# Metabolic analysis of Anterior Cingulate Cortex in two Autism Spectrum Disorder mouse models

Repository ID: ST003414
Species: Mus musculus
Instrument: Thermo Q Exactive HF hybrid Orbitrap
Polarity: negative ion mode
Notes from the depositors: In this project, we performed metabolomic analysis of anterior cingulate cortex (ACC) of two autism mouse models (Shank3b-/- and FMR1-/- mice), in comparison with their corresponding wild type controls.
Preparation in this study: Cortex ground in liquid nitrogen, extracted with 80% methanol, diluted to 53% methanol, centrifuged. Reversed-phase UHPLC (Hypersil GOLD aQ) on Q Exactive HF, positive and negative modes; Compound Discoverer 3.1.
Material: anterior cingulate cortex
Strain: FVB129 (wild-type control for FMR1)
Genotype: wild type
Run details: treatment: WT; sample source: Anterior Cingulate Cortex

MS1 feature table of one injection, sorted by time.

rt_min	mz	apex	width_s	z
0.07	145.0319	2.0e5	4	-
0.08	115.9212	4.3e5	4	-
0.08	162.8940	4.1e5	4	-
0.08	160.8932	2.7e5	3	-
0.08	159.8944	2.5e5	4	-
0.08	156.8953	2.4e5	3	-
0.08	161.8945	1.6e5	4	-
0.21	116.9289	1.3e5	5	-
0.21	162.8940	1.3e5	2	-
0.24	162.8941	6.7e5	2	-
0.24	159.8945	4.6e5	2	-
0.24	160.8933	4.6e5	2	-
0.24	156.8954	4.0e5	2	-
0.24	115.9212	3.9e5	2	-
0.24	161.8947	2.5e5	3	-
0.24	117.9292	1.2e5	2	-
0.33	116.9290	3.0e5	1	-
0.33	162.8940	2.2e5	1	-
0.33	159.8944	1.5e5	1	-
0.33	160.8932	1.5e5	1	-
0.33	156.8953	1.3e5	2	-
0.33	115.9211	9.6e4	1	-
0.39	162.8941	7.0e5	1	-
0.39	141.0176	5.0e5	1	-
0.39	160.8933	4.7e5	2	-
0.39	159.8945	4.5e5	1	-
0.39	156.8954	3.8e5	1	-
0.39	161.8947	2.5e5	3	-
0.39	158.8938	2.3e5	2	-
0.39	132.9240	1.7e5	1	-
0.39	117.9292	1.4e5	1	-
0.48	116.9290	8.3e5	1	-
0.48	115.9212	5.0e5	1	-
0.48	141.0175	3.0e5	1	-
0.52	164.8960	9.1e5	2	-
0.52	219.0282	8.7e5	1	-
0.52	161.8946	8.2e5	2	-
0.52	158.8938	7.9e5	2	-
0.52	200.8597	7.1e5	2	-
0.52	204.9046	6.6e5	1	-
0.52	217.0355	5.1e5	1	-
0.52	221.0245	4.6e5	2	-
0.52	202.9041	4.1e5	2	-
0.52	201.9051	3.9e5	2	-
0.52	198.9060	3.6e5	2	-
0.52	141.9292	2.9e5	2	-
0.52	206.9068	2.4e5	3	-
0.52	143.9256	1.3e5	2	-
0.52	179.0147	1.2e5	27	-
0.52	636.7944	5.8e5	2	-
0.52	232.9759	2.5e5	9	-
0.52	178.9723	2.4e5	1	-
0.53	113.9266	7.3e5	1	-
0.53	441.8568	6.8e5	2	-
0.53	218.9590	5.8e5	1	-
0.53	318.9737	4.9e5	1	-
0.53	117.9196	4.8e5	1	-
0.53	100.9263	4.3e5	4	-
0.53	217.9611	3.2e5	1	-
0.53	207.9530	2.7e5	3	-
0.53	101.9245	1.7e5	4	-
0.53	131.9448	1.6e5	1	-
0.53	135.0456	1.5e5	38	-
0.53	176.9096	1.5e5	2	-
0.55	233.8679	1.0e6	4	-
0.55	236.0395	9.0e5	6	-
0.55	235.9051	5.7e5	6	1
0.55	235.9128	2.8e5	6	-
0.55	386.8843	2.2e5	3	-
0.55	272.9395	1.5e5	5	-
0.55	370.0545	1.5e5	3	-
0.55	371.0529	1.4e5	3	-
0.55	236.9578	1.3e5	3	-
0.55	188.8803	1.2e5	3	-
0.55	212.9186	1.1e5	2	-
0.56	117.9291	9.2e5	13	-
0.56	232.8702	4.4e5	4	-
0.56	217.0036	2.6e5	37	-
0.56	433.8873	2.6e5	4	-
0.56	434.8854	2.4e5	4	-
0.56	234.8661	1.9e5	3	-
0.56	184.8962	1.4e5	10	-
0.56	435.8831	1.2e5	5	-
0.56	116.9057	1.2e5	11	-
0.56	470.8834	1.1e5	4	-
0.56	451.8968	1.0e5	4	-
0.56	469.8852	1.0e5	4	-
0.56	149.9194	9.5e4	4	-
0.56	289.8971	9.4e4	15	-
0.56	523.8301	9.2e4	4	-
0.57	229.9305	3.5e5	32	-
0.57	213.9091	1.2e5	5	-
0.59	121.0299	5.3e5	5	-
0.59	116.9514	1.3e5	8	-
0.59	257.9256	1.3e5	32	-
0.64	146.0252	8.3e5	24	1
0.64	235.0450	1.4e5	4	-
0.67	204.0306	4.5e5	38	-
0.67	112.0521	1.6e5	39	-
0.72	235.9089	2.7e5	13	-
